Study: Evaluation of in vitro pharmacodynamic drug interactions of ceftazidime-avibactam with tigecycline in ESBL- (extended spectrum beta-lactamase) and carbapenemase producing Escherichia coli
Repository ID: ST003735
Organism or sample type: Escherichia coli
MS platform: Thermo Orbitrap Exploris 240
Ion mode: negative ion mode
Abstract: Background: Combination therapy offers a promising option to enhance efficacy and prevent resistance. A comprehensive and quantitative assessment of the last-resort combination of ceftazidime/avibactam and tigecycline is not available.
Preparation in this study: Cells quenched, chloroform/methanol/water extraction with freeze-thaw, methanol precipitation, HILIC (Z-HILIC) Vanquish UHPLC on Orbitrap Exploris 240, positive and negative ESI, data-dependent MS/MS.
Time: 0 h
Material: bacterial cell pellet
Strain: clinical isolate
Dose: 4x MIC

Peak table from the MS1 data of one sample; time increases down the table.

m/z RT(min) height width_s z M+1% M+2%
188.0944 0.44 2.1e5 5 - - -
239.1052 0.44 2.1e5 6 - - -
214.0736 0.44 2.0e5 4 - - -
266.1161 0.44 2.0e5 3 - - -
174.0786 0.44 1.9e5 4 - - -
187.0627 0.44 1.9e5 7 - - -
196.0631 0.44 1.8e5 4 - - -
227.1052 0.44 1.7e5 5 - - -
251.1052 0.44 1.7e5 4 - - -
224.0943 0.44 1.6e5 4 - - -
243.1000 0.44 1.6e5 4 - - -
204.0892 0.44 1.6e5 4 - - -
169.0522 0.44 1.6e5 4 - - -
211.0739 0.44 1.5e5 4 - - -
158.0474 0.44 1.5e5 4 - - -
215.1051 0.44 1.4e5 3 - - -
228.0893 0.44 1.4e5 6 - - -
264.1004 0.44 1.3e5 3 - - -
230.1049 0.44 1.3e5 6 - - -
199.0739 0.44 1.2e5 4 - - -
229.0844 0.44 1.2e5 3 - - -
241.0845 0.44 1.2e5 4 - - -
182.0474 0.44 1.2e5 4 - - -
240.1004 0.44 1.2e5 4 - - -
255.1001 0.44 1.1e5 4 - - -
203.0940 0.44 1.1e5 4 - - -
172.0711 0.44 1.1e5 4 - - -
278.1160 0.44 1.1e5 4 - - -
162.0787 0.44 1.1e5 4 - - -
218.1048 0.44 1.0e5 4 - - -
201.0895 0.44 9.6e4 5 - - -
267.1002 0.44 9.1e4 3 - - -
257.1158 0.44 9.0e4 3 - - -
249.0896 0.44 9.0e4 3 - - -
305.1269 0.44 8.8e4 4 - - -
238.0847 0.44 8.7e4 7 - - -
282.1110 0.44 8.5e4 4 - - -
226.0847 0.44 8.2e4 3 - - -
254.1161 0.44 8.0e4 3 - - -
269.1157 0.44 7.9e4 4 - - -
